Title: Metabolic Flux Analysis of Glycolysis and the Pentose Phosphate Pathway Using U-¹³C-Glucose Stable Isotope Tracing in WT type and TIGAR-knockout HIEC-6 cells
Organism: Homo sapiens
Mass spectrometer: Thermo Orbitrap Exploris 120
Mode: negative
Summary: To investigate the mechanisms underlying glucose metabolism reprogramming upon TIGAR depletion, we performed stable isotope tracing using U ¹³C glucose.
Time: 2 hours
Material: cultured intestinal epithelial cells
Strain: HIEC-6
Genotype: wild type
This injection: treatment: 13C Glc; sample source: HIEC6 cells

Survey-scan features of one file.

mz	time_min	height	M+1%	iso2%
134.8950	0.01	3.7e6	-	-
116.9286	0.02	1.0e7	-	-
116.9286	0.07	9.3e6	-	-
116.9286	0.09	9.9e6	-	-
134.8947	0.11	4.1e6	-	-
116.9286	0.15	9.9e6	-	-
134.8947	0.15	4.0e6	-	-
116.9286	0.16	9.7e6	-	-
116.9286	0.22	9.6e6	-	-
134.8948	0.28	3.5e6	-	-
116.9286	0.29	9.4e6	-	-
473.2826	0.35	1.3e7	33	5
485.2826	0.35	2.7e7	32	6
374.2448	0.35	1.3e7	21	3
417.3222	0.35	2.9e6	23	4
389.2908	0.36	2.5e6	20	-
116.9286	0.36	1.4e7	-	-
429.1949	0.36	3.8e6	25	-
473.2181	0.36	3.2e6	27	5
134.8947	0.37	8.0e6	-	-
365.2672	0.37	2.6e6	22	3
283.2642	0.38	9.2e7	19	2
281.2486	0.38	2.9e7	-	-
325.1843	0.38	1.0e7	19	2
223.0284	0.38	5.6e6	6	14
339.1999	0.38	5.0e6	21	5
329.2487	0.38	2.5e6	27	-
241.2173	0.38	2.9e6	-	-
158.9394	0.38	2.2e6	-	-
282.2519	0.39	5.5e6	-	-
279.2330	0.39	4.7e6	18	-
303.2330	0.39	4.3e6	22	-
327.2330	0.39	3.9e6	-	-
269.2486	0.39	2.6e6	19	-
255.2329	0.39	2.1e8	18	1
311.1687	0.39	1.6e7	19	5
265.1479	0.39	7.8e6	15	4
253.2174	0.39	6.4e6	17	23
337.2361	0.39	6.1e6	20	-
202.0788	0.39	2.9e6	16	-
301.2173	0.39	2.3e6	24	-
818.5920	0.39	2.2e6	53	14
134.8947	0.40	6.0e6	-	-
158.9391	0.40	2.8e6	-	-
297.1530	0.40	8.3e6	18	5
241.2173	0.40	4.2e6	15	-
297.2435	0.40	2.2e6	19	-
227.2017	0.41	2.9e7	15	1
365.1394	0.41	2.6e6	27	-
171.1391	0.42	5.0e6	12	-
213.1860	0.42	2.5e6	19	-
116.9286	0.43	1.2e7	-	-
199.1703	0.43	7.1e6	13	-
185.1547	0.45	2.3e6	14	-
269.1312	0.46	3.2e6	21	2
171.1391	0.48	5.1e6	10	-
118.9926	0.49	2.4e6	2	-
157.1234	0.51	1.9e7	10	-
528.2732	0.52	3.8e6	-	-
187.0070	0.53	4.1e6	7	5
143.1078	0.54	3.0e6	8	-
223.0284	0.54	2.0e6	-	-
329.2334	0.55	2.3e6	19	-
582.3778	0.55	7.2e6	31	6
580.3620	0.55	5.9e6	32	-
554.3463	0.56	1.1e7	30	5
209.1547	0.56	7.8e6	15	-
253.1445	0.56	3.9e6	16	-
500.2783	0.56	4.1e6	27	5
480.3096	0.56	3.2e6	28	4
242.1762	0.57	4.6e6	14	-
192.0489	0.58	9.6e6	11	4
389.0269	0.58	4.1e6	15	5
289.1017	0.58	3.7e6	18	5
74.0070	0.58	3.0e6	2	5
433.0167	0.58	5.3e6	21	4
116.9285	0.59	8.8e6	-	-
235.9737	0.59	2.1e6	-	-
112.9856	0.60	2.2e6	2	-
116.9286	0.62	8.6e6	-	-
194.9058	0.63	2.4e6	-	-
116.9286	0.65	9.4e6	-	-
194.9058	0.66	2.2e6	-	-
116.9286	0.70	9.7e6	-	-
116.9286	0.71	1.0e7	-	-
116.9286	0.72	1.0e7	-	-
134.8947	0.72	4.4e6	-	-
134.8947	0.81	3.8e6	-	-
134.8948	0.85	3.3e6	-	-
209.8528	0.87	4.6e6	-	-
232.8591	0.88	3.9e7	3	13
209.8529	0.88	5.0e6	2	34
233.8973	0.88	3.0e6	4	11
157.9009	0.88	2.2e6	-	-
134.8948	0.90	3.6e6	-	-
134.8948	0.94	3.2e6	-	-
168.0666	0.95	3.4e6	9	1
150.0561	0.95	2.1e6	10	-
116.9286	0.96	9.4e6	-	-
116.9286	0.99	9.0e6	-	-
116.9286	1.06	8.2e6	-	-
183.0662	1.06	8.0e6	-	-
116.9286	1.07	8.7e6	-	-
139.0765	1.09	5.0e6	9	-
183.0662	1.10	5.8e7	10	1
134.8947	1.10	4.6e6	-	-
353.0489	1.10	3.9e6	23	5
282.9916	1.10	3.0e6	-	-
116.9286	1.12	8.6e6	0	3
184.0696	1.15	2.5e6	-	-
116.9286	1.16	8.5e6	-	-
116.9286	1.32	7.9e6	-	-
198.0884	1.37	2.2e6	10	-
116.9286	1.38	8.8e6	-	-
134.8948	1.41	2.8e6	-	-
135.0313	1.41	2.4e6	7	-
116.9286	1.45	1.1e7	-	-
116.9286	1.46	9.8e6	-	-
116.9286	1.51	7.5e6	-	-
116.9286	1.55	7.6e6	-	-
146.9660	1.60	4.6e6	-	-
106.9185	1.60	3.0e6	-	-
249.8920	1.60	2.1e6	-	-
243.8993	1.61	1.4e8	0	38
198.9043	1.61	5.7e7	0	2
244.8971	1.61	4.9e7	5	5
152.9114	1.61	9.1e6	-	-
247.8923	1.61	8.1e6	-	-
209.9490	1.61	6.9e6	17	14
197.9064	1.61	4.0e6	10	48
202.0788	1.61	2.5e6	11	-
171.8853	1.64	2.2e6	-	-
116.9286	1.65	3.0e6	-	-
116.9286	1.69	6.4e6	-	-
116.9286	1.75	6.2e6	-	-
151.0262	1.82	2.3e6	5	1
116.9286	1.82	5.7e6	-	-
235.9737	1.82	3.0e6	-	-
116.9286	1.88	5.2e6	-	-
234.9758	1.88	2.2e6	-	-
116.9286	1.99	4.4e6	-	-
235.9737	2.03	3.5e6	-	-
234.9758	2.09	2.3e6	-	-
116.9286	2.13	5.5e6	-	-
147.0452	2.15	4.0e6	9	-
164.0717	2.16	2.3e7	10	1
351.1326	2.16	2.5e6	18	2
116.9286	2.17	5.5e6	-	-
160.9355	2.18	4.3e6	-	-
158.9391	2.18	2.1e6	3	2
130.0874	2.24	4.4e6	-	-
116.9286	2.25	4.8e6	-	-
208.0649	2.27	2.6e6	7	-
116.9286	2.28	6.6e6	-	-
283.1639	2.28	4.1e6	13	1
130.0873	2.28	5.2e7	7	-
212.0904	2.28	2.5e6	9	-
378.1205	2.29	4.1e6	16	-
354.0761	2.29	2.6e6	11	33
258.9582	2.29	2.3e6	8	67
116.9286	2.29	6.9e6	-	-
130.0874	2.30	5.0e7	0	-
116.9286	2.31	6.0e6	-	-
116.9286	2.35	4.5e6	-	-
234.9758	2.38	2.4e6	-	-
130.0874	2.46	3.5e7	7	-
116.9285	2.46	5.1e6	-	-
116.9286	2.47	6.1e6	-	-
378.1205	2.47	2.6e6	15	-
258.9582	2.47	2.0e6	7	62
130.0874	2.47	3.7e7	6	-
116.9286	2.48	6.5e6	-	-
194.9058	2.48	2.2e6	-	-
203.0826	2.49	6.0e6	12	1
116.9285	2.50	4.8e6	-	-
116.9285	2.52	4.5e6	-	-
116.9286	2.53	4.8e6	-	-
235.9736	2.53	3.5e6	-	-
234.9758	2.58	2.8e6	-	-
116.9286	2.60	4.0e6	-	-
235.9736	2.61	3.9e6	-	-
234.9758	2.61	2.9e6	-	-
235.9737	2.65	4.1e6	-	-
234.9758	2.65	3.0e6	-	-
152.0023	2.67	4.0e6	4	5
116.9286	2.71	4.3e6	-	-
116.9286	2.72	4.4e6	-	-
235.9736	2.74	4.0e6	-	-
234.9758	2.75	3.1e6	1	-
92.0344	2.78	5.3e6	-	-
218.1034	2.78	9.5e6	10	1
88.0404	2.78	2.1e6	4	-
89.0244	2.80	3.6e7	4	1
89.0244	2.81	4.4e7	3	1
92.0345	2.81	1.1e7	-	-
80.9168	2.81	2.6e6	-	-
78.9189	2.81	2.5e6	-	-
89.0244	2.82	4.7e7	0	-
187.0419	2.82	1.4e7	7	1
190.0520	2.82	5.5e6	-	-
186.0456	2.82	3.8e6	-	-
89.0244	2.83	4.0e7	0	-
92.0345	2.83	1.1e7	-	-
89.0244	2.83	4.0e7	0	-
116.9286	2.84	3.3e6	-	-
89.0244	2.84	3.6e7	-	-
116.9286	2.85	3.9e6	-	-
235.9736	2.85	3.5e6	-	-
92.0345	2.86	6.1e6	-	-
215.0328	2.91	2.3e6	7	33
116.9286	2.91	4.6e6	-	-
116.9286	2.94	4.6e6	-	-
234.9758	3.00	3.3e6	-	-
89.0244	3.00	3.2e6	-	-
116.9286	3.00	4.5e6	-	-
116.0718	3.01	6.8e6	-	-
116.0718	3.03	1.1e7	5	-
116.9285	3.03	5.0e6	-	-
89.0244	3.03	3.3e6	-	-
116.0717	3.04	1.1e7	5	1
194.9058	3.04	2.6e6	-	-
89.0244	3.05	2.7e6	-	-
116.0717	3.06	9.8e6	6	-
116.9286	3.07	4.8e6	-	-
234.9758	3.07	3.0e6	-	-
194.9058	3.07	2.8e6	-	-
116.9286	3.10	5.0e6	-	-
134.8947	3.10	3.1e6	-	-
116.9286	3.12	4.4e6	-	-
116.9286	3.15	8.4e6	-	-
89.0244	3.15	3.2e6	-	-
116.9286	3.16	9.2e6	-	-
234.9758	3.18	3.7e6	-	-
116.9286	3.19	4.9e6	-	-
199.0724	3.19	2.4e6	9	1
158.9391	3.20	2.2e6	-	-
141.0169	3.20	2.1e6	-	-
114.0561	3.23	3.4e6	6	5
235.9737	3.24	5.5e6	-	-
116.9286	3.28	5.9e6	-	-
180.0666	3.28	1.3e7	10	1
194.9058	3.29	3.4e6	-	-
116.9286	3.33	5.1e6	-	-
181.0718	3.35	5.5e6	7	1
187.0919	3.35	4.7e6	-	-
234.9758	3.35	3.9e6	1	-
141.0169	3.35	2.1e6	5	-
164.8392	3.37	1.0e8	0	55
134.8947	3.37	5.9e7	-	-
167.8344	3.37	3.1e7	4	11
136.8917	3.37	1.9e7	-	-
168.8321	3.37	1.3e7	-	-
135.8948	3.37	6.7e6	6	31
194.9058	3.37	3.8e6	-	-
92.9280	3.37	3.8e6	-	-
132.9002	3.37	3.2e6	-	-
223.0686	3.37	2.8e6	-	-
217.0484	3.38	3.7e6	9	34
202.0788	3.38	3.3e6	16	-
203.0866	3.38	3.1e6	-	-
128.0353	3.42	1.2e7	-	-
221.0529	3.43	1.2e7	-	-
215.0328	3.43	1.8e7	0	34
223.0500	3.43	4.0e6	-	-
129.0387	3.43	3.9e6	-	-
128.0353	3.45	1.1e8	5	-
258.1095	3.47	3.3e6	10	7
99.9258	3.48	5.8e6	-	-
165.8373	3.50	4.5e7	-	-
128.0353	3.51	2.0e8	6	1
136.8917	3.51	1.9e7	-	-
167.8344	3.51	1.5e7	-	-
166.8351	3.51	1.3e7	-	-
99.9258	3.51	5.4e6	-	-
202.0788	3.51	3.0e6	13	-
158.9391	3.51	2.9e6	-	-
203.0866	3.51	2.5e6	-	-
163.8403	3.52	4.6e7	1	98
162.8425	3.52	3.7e7	1	1
116.9286	3.52	2.1e6	-	-
134.8947	3.52	5.5e7	-	-
132.9002	3.52	3.2e6	-	-
110.8990	3.52	2.4e6	-	-
92.9280	3.52	2.2e6	-	-
169.8314	3.52	2.1e6	-	-
129.0387	3.52	8.3e6	-	-
244.0939	3.53	5.2e6	11	-
116.9286	3.53	2.4e6	-	-
165.8373	3.54	4.6e7	-	-
163.8403	3.54	4.5e7	-	-
167.8344	3.54	1.6e7	1	-
166.8365	3.54	6.3e6	-	-
162.8425	3.54	4.0e7	-	-
168.8320	3.54	6.6e6	-	-
137.8918	3.54	2.7e6	-	-
164.8394	3.55	4.4e7	-	-
135.8948	3.56	8.2e6	5	33
132.9002	3.56	3.8e6	-	-
158.9391	3.56	3.8e6	3	-
134.8947	3.56	7.2e7	0	32
110.8990	3.57	4.7e6	-	-
108.9020	3.57	7.1e6	-	-
116.9286	3.58	4.3e6	-	-
92.0345	3.59	2.6e6	-	-
89.0244	3.59	6.5e6	-	-
71.0139	3.59	3.0e6	-	-
352.9448	3.60	3.9e6	9	21
132.9464	3.60	3.9e6	3	30
156.9909	3.61	1.5e7	4	7
128.0354	3.61	7.0e6	-	-
89.0244	3.64	5.2e6	-	-
128.0353	3.64	5.2e6	-	-
71.0139	3.64	2.2e6	-	-
71.0139	3.66	2.5e6	-	-
89.0244	3.66	6.3e6	4	-
215.0328	3.66	5.7e6	7	34
221.0529	3.66	3.4e6	-	-
179.0561	3.66	2.3e6	8	2
373.1254	3.66	2.1e6	9	3
244.0939	3.67	6.3e6	12	1
141.0169	3.70	2.1e6	-	-
156.9909	3.71	9.2e6	5	8
352.9448	3.71	2.1e6	12	21
74.0239	3.72	2.3e6	-	-
89.0244	3.72	5.2e6	-	-
113.0244	3.72	3.2e6	6	4
71.0139	3.72	3.2e6	4	2
92.0345	3.72	3.1e6	-	-
235.9736	3.75	5.0e6	-	-
215.0332	3.78	3.8e6	-	-
116.9286	3.78	3.0e6	-	-
128.0353	3.78	2.6e6	-	-
134.8947	3.80	3.7e6	-	-
116.9286	3.80	3.0e6	-	-
128.0353	3.84	2.2e6	-	-
116.9286	3.86	3.7e6	-	-
134.8947	3.87	1.2e7	-	-
163.8403	3.87	6.6e6	-	-
165.8373	3.87	6.5e6	-	-
136.8917	3.87	3.6e6	-	-
128.0353	3.87	2.4e6	-	-
167.8344	3.87	2.2e6	-	-
158.9391	3.88	3.0e6	-	-
366.9659	3.88	2.4e6	-	-
570.0809	3.89	2.9e6	29	-
513.1460	3.89	1.0e7	20	15
237.0914	3.91	1.2e9	8	4
475.1901	3.91	6.0e7	16	10
565.2296	3.91	2.5e7	22	4
238.0912	3.91	7.2e6	-	-
238.0882	3.91	6.9e6	-	-
79.9565	3.91	3.5e6	-	-
242.0435	3.91	3.1e6	-	-
79.9573	3.91	3.0e6	-	-
327.1310	3.91	2.9e6	25	-
337.0168	3.92	1.7e7	5	4
203.0866	3.92	7.2e6	-	-
202.0788	3.92	9.3e6	15	-
201.0710	3.92	3.2e6	-	-
173.0567	3.93	2.1e6	-	-
497.1721	3.94	1.3e7	17	9
770.2066	3.94	1.0e7	48	21
769.2084	3.94	5.5e6	-	-
568.0844	3.95	7.2e6	20	44
365.9622	3.95	3.0e7	-	-
367.9592	3.95	2.1e7	-	-
369.9561	3.95	4.0e6	8	-
329.9857	3.95	3.7e6	8	38
134.8947	3.96	1.2e7	-	-
163.8403	3.96	7.2e6	-	-
165.8373	3.97	6.8e6	-	-
116.9286	3.97	4.7e6	-	-
136.8917	3.97	3.9e6	-	-
167.8344	3.97	2.3e6	21	12
295.0501	3.97	2.1e6	9	36
235.9737	3.98	6.8e6	-	-
194.9058	3.98	6.2e6	-	-
234.9758	3.98	4.0e6	-	-
319.0945	3.99	1.3e7	11	1
142.0202	3.99	1.4e7	-	-
116.9725	3.99	8.6e6	-	-
70.3376	3.99	5.4e6	-	-
480.9850	3.99	2.3e6	-	-
362.9817	4.00	6.8e6	11	42
481.9826	4.00	6.2e6	17	-
198.9755	4.00	2.6e6	-	-
399.9796	4.00	2.6e6	-	-
526.9877	4.00	7.3e6	12	31
280.9786	4.00	7.2e6	8	28
444.9847	4.00	5.4e6	-	-
118.9695	4.00	2.6e6	-	-
608.9909	4.01	6.1e6	20	32
690.9939	4.01	5.5e6	25	40
855.0000	4.01	2.1e6	25	41
88.5607	4.01	4.2e6	-	-
961.5488	4.01	3.4e6	-	-
772.9971	4.01	2.7e6	30	-
116.9725	4.02	6.8e6	-	-
141.0169	4.02	3.9e8	4	1
469.0291	4.02	2.3e8	-	-
